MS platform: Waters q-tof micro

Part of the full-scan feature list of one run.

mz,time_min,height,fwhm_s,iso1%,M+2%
807.715,7.65,9.0e2,2,-,-
181.036,7.65,7.8e2,3,-,-
896.777,7.65,5.2e2,3,-,-
833.733,7.65,4.8e2,2,-,-
963.913,7.65,6.9e2,2,-,-
681.484,7.65,6.5e2,2,-,-
264.927,7.65,5.2e2,5,-,-
301.293,7.65,4.7e2,2,-,-
665.459,7.66,1.3e3,2,-,-
158.974,7.66,9.1e2,1,-,-
526.433,7.66,7.5e2,3,-,-
283.177,7.66,7.1e2,3,-,-
832.735,7.66,9.1e2,4,71,-
219.176,7.66,5.6e2,3,-,-
220.934,7.66,7.8e2,11,-,-
430.914,7.66,7.7e2,5,-,-
614.602,7.66,5.4e2,1,-,-
948.803,7.67,1.1e3,3,50,33
627.587,7.67,5.8e2,1,-,-
949.786,7.67,5.0e2,2,75,-
125.987,7.67,6.3e2,3,-,-
150.026,7.67,5.8e2,6,-,-
1175.986,7.67,4.6e2,4,-,-
1176.023,7.68,9.6e2,3,-,-
123.122,7.68,9.4e2,2,-,-
242.924,7.68,8.0e2,5,-,-
273.255,7.68,7.5e2,2,-,-
614.488,7.68,6.8e2,1,-,-
795.751,7.68,6.3e2,2,-,-
84.960,7.68,6.3e2,3,-,-
350.257,7.68,6.0e2,2,-,-
151.146,7.68,5.5e2,2,-,-
708.515,7.68,8.0e2,2,-,-
923.781,7.69,7.1e2,2,63,-
922.817,7.69,6.4e2,1,-,-
383.310,7.69,5.2e2,2,-,-
219.177,7.69,6.8e2,7,-,-
960.822,7.69,6.6e2,4,47,-
815.652,7.69,5.9e2,1,-,-
371.316,7.69,5.7e2,3,-,-
377.326,7.69,5.0e2,1,-,-
556.446,7.69,6.1e2,1,-,-
150.133,7.69,4.5e2,2,-,-
665.462,7.70,9.5e2,2,-,-
796.726,7.70,7.8e2,3,-,-
922.793,7.70,6.7e2,2,-,-
593.533,7.70,5.6e2,1,-,-
151.096,7.70,5.2e2,3,-,-
973.798,7.70,4.6e2,1,-,-
773.673,7.70,1.3e3,3,-,-
1000.838,7.70,6.4e2,1,54,-
279.092,7.70,6.4e2,8,-,-
783.716,7.70,5.2e2,2,-,-
326.380,7.71,1.2e3,6,-,-
972.808,7.71,5.1e2,2,-,-
782.753,7.71,4.9e2,1,-,-
164.011,7.71,4.5e2,3,-,-
587.551,7.71,7.9e2,1,-,-
129.054,7.71,5.6e2,5,-,-
482.399,7.71,5.5e2,5,-,-
835.741,7.71,5.3e2,2,-,-
789.636,7.71,8.9e2,2,-,-
974.826,7.71,7.4e2,3,-,-
393.303,7.71,7.2e2,6,-,-
139.123,7.71,6.6e2,1,-,-
799.704,7.72,9.6e2,1,-,-
607.491,7.72,8.2e2,5,-,-
570.455,7.72,7.4e2,6,-,-
144.982,7.72,5.6e2,4,-,-
135.083,7.72,5.3e2,4,-,-
496.419,7.72,4.5e2,2,-,-
846.738,7.72,1.1e3,2,-,-
362.925,7.72,8.7e2,4,-,-
327.206,7.72,6.3e2,2,-,-
283.172,7.72,6.1e2,2,-,-
146.982,7.72,4.9e2,1,-,-
111.043,7.72,4.8e2,4,-,-
321.316,7.72,4.5e2,3,-,-
736.551,7.73,1.0e3,1,59,-
826.693,7.73,9.6e2,2,57,-
722.736,7.73,8.6e2,2,-,-
787.681,7.73,8.4e2,3,-,-
1163.030,7.73,6.9e2,3,-,-
841.663,7.73,6.1e2,3,-,-
867.678,7.73,6.1e2,2,-,-
279.092,7.73,6.6e2,2,-,-
975.817,7.73,6.0e2,3,60,-
111.094,7.73,5.3e2,1,-,-
468.384,7.73,5.0e2,2,-,-
939.811,7.73,9.4e2,3,50,-
723.528,7.73,5.6e2,1,-,-
974.842,7.73,5.0e2,2,-,-
796.715,7.73,5.0e2,2,-,-
927.820,7.73,4.6e2,2,-,-
782.722,7.74,8.3e2,3,-,-
133.085,7.74,5.8e2,6,-,-
825.731,7.74,5.3e2,2,-,-
226.178,7.74,5.1e2,3,-,-
744.725,7.74,4.5e2,2,-,-
1174.060,7.74,1.0e3,2,68,-
179.038,7.74,6.3e2,1,-,-
848.755,7.74,6.3e2,3,-,-
894.710,7.74,5.3e2,2,-,-
862.770,7.74,4.8e2,2,-,-
788.686,7.74,4.7e2,1,-,-
97.076,7.74,4.5e2,3,-,-
556.447,7.75,6.3e2,1,-,-
873.766,7.75,1.1e3,2,63,-
239.150,7.75,1.0e3,3,-,-
948.791,7.75,7.9e2,2,-,-
949.809,7.75,6.3e2,3,-,-
736.544,7.75,5.2e2,1,-,-
969.740,7.75,5.0e2,2,58,-
823.745,7.75,5.0e2,1,-,-
1176.011,7.75,4.7e2,1,-,-
913.798,7.75,4.6e2,2,-,-
900.791,7.75,9.0e2,2,-,-
948.819,7.75,7.1e2,2,-,-
482.406,7.75,5.8e2,2,-,-
843.671,7.75,5.3e2,5,-,-
954.754,7.75,4.6e2,3,-,-
283.177,7.76,8.7e2,3,-,-
823.752,7.76,5.4e2,4,-,-
756.719,7.76,6.9e2,3,-,-
757.724,7.76,6.6e2,2,-,-
129.054,7.76,5.6e2,3,-,-
111.091,7.76,4.9e2,3,-,-
279.103,7.77,9.8e2,2,-,-
393.307,7.78,7.6e2,2,-,-
133.069,7.78,7.0e2,5,-,-
822.759,7.78,6.6e2,2,-,-
468.393,7.78,6.0e2,2,-,-
100.112,7.78,5.3e2,4,-,-
842.671,7.78,1.1e3,5,-,-
867.686,7.78,1.0e3,8,-,-
665.461,7.78,6.2e2,1,-,-
686.436,7.78,5.8e2,7,-,-
736.540,7.78,5.4e2,3,-,-
1165.069,7.79,8.4e2,2,74,-
861.759,7.79,6.3e2,5,-,-
887.776,7.79,5.8e2,2,-,-
868.678,7.79,4.9e2,4,-,-
826.691,7.79,1.3e3,2,-,-
220.935,7.79,7.5e2,14,-,-
139.122,7.79,6.0e2,1,-,-
723.495,7.79,5.7e2,3,-,-
924.807,7.79,5.4e2,1,-,-
783.724,7.79,1.2e3,3,42,-
84.960,7.79,6.2e2,4,-,-
849.780,7.79,4.9e2,3,-,-
413.269,7.79,4.5e2,1,-,-
996.748,7.79,4.5e2,2,-,-
852.718,7.80,1.1e3,4,-,-
242.925,7.80,7.3e2,5,-,-
240.232,7.80,5.2e2,5,-,-
873.765,7.80,7.5e2,2,-,-
974.833,7.80,7.4e2,2,-,-
393.314,7.80,6.1e2,1,-,-
377.330,7.80,5.4e2,1,-,-
167.151,7.80,4.9e2,2,-,-
980.767,7.80,4.6e2,2,-,-
850.775,7.80,4.6e2,4,-,-
974.810,7.80,9.9e2,2,-,-
836.763,7.80,5.7e2,2,-,-
920.734,7.80,5.4e2,2,-,-
130.159,7.81,9.2e2,3,-,-
995.745,7.81,8.9e2,2,-,-
707.489,7.81,7.7e2,2,-,-
804.656,7.81,6.9e2,2,-,-
84.963,7.81,4.6e2,1,-,-
686.454,7.81,7.8e2,2,-,-
482.409,7.81,4.9e2,2,-,-
393.292,7.81,4.7e2,5,-,-
339.345,7.82,7.1e2,7,-,-
377.318,7.82,6.3e2,2,-,-
302.150,7.82,6.0e2,3,-,-
226.178,7.82,4.8e2,3,-,-
288.926,7.82,9.8e2,2,-,-
283.173,7.82,7.5e2,3,-,-
821.757,7.82,4.8e2,2,-,-
482.401,7.83,7.0e2,1,-,-
709.543,7.83,5.0e2,2,-,-
304.302,7.83,4.9e2,3,-,-
365.276,7.83,4.6e2,2,-,-
972.747,7.83,6.0e2,6,-,-
948.811,7.83,6.0e2,2,-,-
954.748,7.83,5.8e2,1,-,-
820.732,7.83,5.6e2,2,-,-
875.778,7.83,5.5e2,1,-,-
836.755,7.83,5.4e2,1,54,-
948.759,7.83,5.3e2,3,-,-
849.765,7.83,5.3e2,3,-,-
217.106,7.83,4.8e2,4,-,-
327.199,7.83,4.8e2,3,-,-
370.349,7.83,4.5e2,4,-,-
969.728,7.84,6.9e2,2,63,77
269.967,7.84,5.8e2,3,-,-
413.263,7.84,4.6e2,1,-,-
856.687,7.84,9.3e2,3,-,-
393.302,7.84,8.1e2,3,-,-
181.034,7.84,7.2e2,8,-,-
128.952,7.84,5.0e2,2,-,-
702.411,7.84,5.5e2,5,-,-
217.103,7.84,4.9e2,2,-,-
789.668,7.84,4.8e2,2,-,-
570.456,7.85,5.8e2,4,-,-
144.990,7.85,4.6e2,2,-,-
805.672,7.85,4.6e2,1,-,-
709.499,7.85,5.7e2,1,-,-
701.410,7.85,1.1e3,7,-,-
707.497,7.85,8.3e2,2,-,-
736.754,7.85,6.5e2,1,-,-
758.730,7.86,8.2e2,3,-,-
881.697,7.86,8.2e2,1,-,-
267.965,7.86,5.4e2,2,-,-
139.124,7.86,5.3e2,6,-,-
809.732,7.86,8.9e2,3,-,-
135.084,7.86,6.6e2,9,-,-
846.752,7.86,6.0e2,3,-,-
851.718,7.86,5.3e2,3,-,-
976.844,7.86,4.8e2,2,-,-
930.770,7.87,7.2e2,3,-,-
956.772,7.87,5.5e2,3,-,-
851.704,7.87,5.3e2,1,-,-
97.075,7.87,5.2e2,5,-,-
804.651,7.87,9.5e2,2,-,-
929.755,7.87,7.6e2,3,-,-
924.827,7.87,7.2e2,2,-,-
556.445,7.87,6.1e2,1,-,-
304.299,7.87,5.6e2,1,-,-
146.982,7.87,5.5e2,4,-,-
860.786,7.87,5.1e2,3,-,-
614.488,7.87,4.8e2,2,-,-
931.761,7.87,6.3e2,4,-,-
736.748,7.87,4.8e2,1,71,-
350.253,7.87,4.7e2,2,-,-
945.737,7.88,1.2e3,3,-,-
103.959,7.88,8.1e2,1,-,-
855.716,7.88,7.5e2,1,-,-
948.738,7.88,5.2e2,6,-,-
105.955,7.88,5.0e2,4,-,-
239.148,7.88,1.2e3,15,-,-
195.121,7.88,8.6e2,1,-,-
810.749,7.88,8.4e2,7,-,-
924.794,7.88,8.2e2,2,-,-
925.809,7.88,6.8e2,5,-,-
971.747,7.88,6.5e2,3,-,-
269.971,7.88,6.0e2,1,-,-
951.826,7.88,5.7e2,5,-,-
241.001,7.88,5.0e2,5,-,-
556.454,7.88,5.0e2,2,-,-
947.719,7.88,4.9e2,2,70,-
835.747,7.88,1.2e3,3,-,-
972.764,7.88,8.1e2,2,-,-
860.768,7.88,7.1e2,4,-,-
267.970,7.88,6.8e2,6,-,-
899.803,7.88,6.6e2,1,38,-
950.823,7.88,5.4e2,3,-,-
327.200,7.88,5.0e2,6,-,-
151.097,7.89,6.8e2,3,-,-
430.913,7.89,6.4e2,11,-,-
862.785,7.89,5.2e2,4,66,-
919.721,7.89,1.2e3,3,68,-
898.787,7.89,1.0e3,4,-,-
903.751,7.89,1.0e3,3,-,-
133.087,7.89,8.0e2,8,-,-
904.743,7.89,7.7e2,3,-,-
857.696,7.89,6.8e2,2,-,-
783.742,7.89,4.8e2,2,-,-
367.339,7.89,7.3e2,2,-,-
955.766,7.89,5.2e2,2,49,-
822.760,7.89,4.9e2,2,-,-
856.715,7.90,6.1e2,2,-,-
805.655,7.90,7.6e2,5,-,-
686.433,7.90,6.2e2,3,-,-
865.722,7.90,5.3e2,5,-,-
665.458,7.90,5.1e2,2,-,-
707.519,7.90,5.0e2,2,-,-
930.745,7.90,4.9e2,2,-,-
789.677,7.90,4.7e2,3,-,-
102.091,7.90,4.6e2,4,-,-
737.537,7.90,4.6e2,2,-,-
840.721,7.90,1.2e3,4,-,-
857.675,7.90,7.0e2,3,-,-
875.782,7.90,6.0e2,3,-,-
814.705,7.91,8.1e2,1,-,-
903.733,7.91,7.2e2,2,-,-
872.759,7.91,5.9e2,3,-,-
194.885,7.91,4.9e2,3,-,-
340.355,7.91,4.5e2,2,-,-
893.705,7.92,9.2e2,2,73,-
822.745,7.92,6.1e2,2,-,-
150.028,7.92,5.9e2,1,-,-
823.768,7.92,7.2e2,2,-,-
707.500,7.92,7.2e2,3,-,-
128.952,7.92,6.4e2,3,-,-
339.344,7.92,6.0e2,3,-,-
105.953,7.92,5.9e2,6,-,-
192.888,7.92,5.6e2,17,-,-
702.418,7.92,5.3e2,2,-,-
421.350,7.92,4.5e2,2,-,-
701.403,7.92,9.9e2,4,-,-
269.968,7.92,9.9e2,6,-,-
707.488,7.92,7.9e2,4,-,-
220.932,7.92,7.6e2,2,-,-
145.018,7.92,6.8e2,5,-,-
135.086,7.92,6.5e2,2,-,-
512.414,7.92,6.2e2,4,-,-
998.765,7.92,6.0e2,1,-,-
685.436,7.93,1.2e3,15,-,-
882.707,7.93,5.2e2,5,-,-
789.662,7.93,5.0e2,3,-,-
149.036,7.93,1.2e3,2,-,-
567.513,7.93,8.5e2,2,-,-
834.776,7.93,4.6e2,2,-,-
865.737,7.93,7.3e2,3,-,-
283.174,7.93,5.9e2,3,-,-
89.059,7.93,5.6e2,8,-,-
133.084,7.94,6.5e2,3,-,-
997.761,7.94,5.3e2,4,-,-
279.093,7.95,7.8e2,14,-,-
845.692,7.95,7.0e2,2,-,-
686.440,7.95,6.0e2,3,-,-
701.412,7.96,1.1e3,3,-,-
430.909,7.96,5.3e2,5,-,-
125.989,7.96,6.1e2,3,-,-
556.443,7.96,5.8e2,5,-,-
165.023,7.97,4.7e2,1,-,-
685.429,7.97,9.1e2,3,-,-
167.157,7.97,5.5e2,5,-,-
950.832,7.97,5.2e2,2,-,-
370.352,7.97,4.5e2,3,-,-
144.983,7.97,9.4e2,10,-,-
971.754,7.97,5.9e2,4,74,-
823.780,7.97,5.8e2,1,-,-
829.728,7.97,5.5e2,2,-,-
929.853,7.97,4.5e2,2,-,-
924.734,7.98,6.6e2,2,-,-
941.821,7.98,8.9e2,2,-,-
665.461,7.98,6.7e2,3,-,-
526.425,7.98,4.8e2,2,-,-
845.684,7.98,8.0e2,2,-,-
164.013,7.98,7.7e2,6,-,-
512.421,7.98,5.8e2,3,-,-
84.964,7.98,5.8e2,1,-,-
898.712,7.98,5.3e2,2,-,-
125.986,7.98,5.0e2,4,-,-
130.164,7.99,5.7e2,2,-,-
235.914,7.99,4.5e2,1,-,-
239.148,7.99,1.1e3,3,-,-
707.494,7.99,9.6e2,2,-,-
897.696,7.99,6.7e2,2,-,-
482.402,7.99,6.0e2,4,-,-
723.502,7.99,4.8e2,2,-,-
393.314,7.99,4.6e2,2,-,-
198.957,7.99,4.6e2,3,-,-
798.749,7.99,9.3e2,2,-,-
915.802,7.99,7.5e2,2,-,-
916.813,7.99,7.3e2,2,-,-
864.791,7.99,6.1e2,3,-,-
526.431,8.00,6.9e2,7,-,-
339.346,8.01,7.8e2,8,-,-
837.780,8.01,7.6e2,3,-,-
947.751,8.01,7.1e2,2,-,-
219.176,8.01,6.2e2,2,-,-
376.326,8.01,4.8e2,3,-,-
997.777,8.01,6.8e2,2,72,-
430.914,8.01,6.7e2,3,-,-
130.968,8.01,5.3e2,1,-,-
241.003,8.01,4.7e2,1,-,-
362.926,8.01,8.2e2,3,-,-
890.817,8.01,7.0e2,2,-,-
976.831,8.01,5.4e2,2,-,-
898.739,8.01,4.9e2,3,-,-
105.956,8.01,4.9e2,2,-,-
482.419,8.01,4.9e2,1,-,-
877.798,8.01,4.5e2,4,-,-
107.966,8.02,5.3e2,3,-,-
570.456,8.02,6.6e2,5,-,-
181.045,8.02,5.5e2,2,-,-
614.477,8.02,5.2e2,2,-,-
850.782,8.02,1.2e3,4,-,-
723.513,8.02,8.1e2,2,-,-
997.743,8.02,6.7e2,3,-,-
831.677,8.02,4.9e2,2,-,-
889.801,8.03,1.0e3,4,-,-
876.790,8.03,7.3e2,3,-,-
863.795,8.03,8.8e2,3,-,-
377.326,8.03,5.8e2,5,-,-
931.781,8.03,5.7e2,3,-,-
332.335,8.03,5.6e2,2,-,-
125.107,8.03,4.9e2,3,-,-
686.441,8.03,6.2e2,3,-,-
233.922,8.03,5.0e2,2,-,-
89.062,8.03,4.6e2,3,-,-
219.178,8.04,6.8e2,4,-,-
164.143,8.04,5.2e2,2,-,-
102.091,8.04,5.2e2,3,-,-
736.538,8.04,7.2e2,5,-,-
362.937,8.04,5.5e2,1,-,-
